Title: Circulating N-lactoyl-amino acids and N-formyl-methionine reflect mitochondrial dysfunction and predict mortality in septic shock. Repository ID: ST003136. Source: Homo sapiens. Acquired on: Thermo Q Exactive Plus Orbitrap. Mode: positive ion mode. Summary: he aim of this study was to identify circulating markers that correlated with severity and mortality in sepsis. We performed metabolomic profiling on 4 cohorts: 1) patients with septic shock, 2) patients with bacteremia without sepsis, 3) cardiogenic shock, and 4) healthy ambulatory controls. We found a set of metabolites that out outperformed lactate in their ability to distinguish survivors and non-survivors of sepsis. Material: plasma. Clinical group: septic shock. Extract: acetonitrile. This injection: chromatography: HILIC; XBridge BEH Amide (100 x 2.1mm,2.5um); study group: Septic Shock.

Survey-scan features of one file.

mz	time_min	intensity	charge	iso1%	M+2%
221.092	4.42	6.0e5	-	-	-
152.071	4.42	2.9e5	-	-	-
182.081	4.42	2.6e5	-	-	-
237.087	4.42	1.4e5	-	-	-
746.468	4.42	1.4e5	-	-	-
99.067	4.42	1.2e5	-	-	-
463.284	4.42	1.1e5	-	-	-
786.600	4.42	6.0e4	-	-	-
112.076	4.42	5.3e4	-	-	-
116.082	4.42	4.5e4	-	-	-
80.049	4.44	9.6e5	1	8	-
906.940	4.44	9.1e5	1	30	-
199.063	4.44	5.3e5	-	-	-
221.045	4.44	4.0e5	-	-	-
288.101	4.44	2.7e5	-	-	-
115.075	4.44	2.6e5	-	-	-
220.108	4.44	1.9e5	-	-	-
857.801	4.44	1.8e5	-	-	-
801.848	4.44	1.3e5	-	-	-
171.113	4.44	1.3e5	-	-	-
243.074	4.44	1.2e5	-	-	-
82.065	4.44	1.2e5	-	-	-
70.073	4.44	1.2e5	-	-	-
275.124	4.44	1.2e5	-	-	-
98.071	4.44	1.1e5	-	-	-
817.817	4.44	1.1e5	-	-	-
192.069	4.44	9.7e4	-	-	-
930.936	4.44	8.9e4	-	-	-
79.042	4.44	8.5e4	-	-	-
859.799	4.44	8.2e4	-	-	-
383.259	4.44	7.4e4	-	-	-
205.155	4.44	6.7e4	-	-	-
230.150	4.44	6.7e4	-	-	-
195.121	4.44	6.3e4	-	-	-
170.092	4.44	5.6e4	-	-	-
115.095	4.44	4.9e4	-	-	-
126.066	4.44	4.4e4	-	-	-
131.082	4.44	4.3e4	-	-	-
761.587	4.44	4.2e4	-	-	-
148.097	4.46	9.9e5	-	-	-
176.066	4.46	9.8e5	1	8	-
122.081	4.46	8.2e5	1	6	-
815.817	4.46	7.7e5	-	-	-
267.059	4.46	5.0e5	-	-	-
158.081	4.46	4.8e5	-	-	-
604.333	4.46	3.3e5	1	30	-
928.920	4.46	1.9e5	-	-	-
156.065	4.46	1.8e5	-	-	-
188.128	4.46	1.8e5	-	-	-
140.071	4.46	1.7e5	-	-	-
392.095	4.46	1.2e5	-	-	-
162.112	4.46	1.1e5	-	-	-
386.059	4.46	1.1e5	-	-	-
214.051	4.46	7.2e4	-	-	-
97.040	4.46	6.6e4	-	-	-
260.071	4.46	6.3e4	-	-	-
250.038	4.46	6.2e4	-	-	-
217.068	4.46	6.1e4	-	-	-
192.040	4.46	4.4e4	-	-	-
104.109	4.48	1.0e6	-	-	-
370.085	4.48	6.9e5	1	10	-
194.079	4.48	6.3e5	1	9	-
86.100	4.48	6.1e5	-	-	-
129.102	4.48	3.5e5	-	-	-
104.103	4.48	2.8e5	-	-	-
392.067	4.48	2.3e5	-	-	-
192.123	4.48	1.7e5	-	-	-
208.094	4.48	1.7e5	-	-	-
157.975	4.48	7.9e4	-	-	-
97.065	4.48	7.6e4	-	-	-
96.044	4.48	6.2e4	-	-	-
488.242	4.48	6.0e4	-	-	-
204.087	4.50	1.2e6	-	-	-
222.097	4.50	7.5e5	1	8	11
128.071	4.50	6.9e5	-	-	-
353.192	4.50	5.0e5	-	-	-
592.369	4.50	3.3e5	1	47	-
138.055	4.50	3.1e5	-	-	-
241.118	4.50	2.1e5	-	-	-
492.143	4.50	1.9e5	-	-	-
206.040	4.50	1.8e5	-	-	-
281.111	4.50	1.7e5	-	-	-
126.055	4.50	1.2e5	-	-	-
259.129	4.50	8.6e4	-	-	-
486.173	4.50	7.5e4	-	-	-
260.053	4.52	1.2e6	1	9	-
175.058	4.52	1.0e6	-	-	-
184.058	4.52	7.7e5	-	-	-
162.076	4.52	5.0e5	-	-	-
277.176	4.52	4.0e5	-	-	-
104.992	4.52	2.6e5	-	-	-
118.123	4.52	2.4e5	-	-	-
384.267	4.52	2.1e5	2	56	-
75.055	4.52	2.0e5	-	-	-
465.169	4.52	1.9e5	-	-	-
430.161	4.52	1.8e5	-	-	-
120.102	4.52	1.1e5	-	-	-
80.948	4.52	9.6e4	-	-	-
375.098	4.52	6.3e4	-	-	-
111.092	4.52	5.1e4	-	-	-
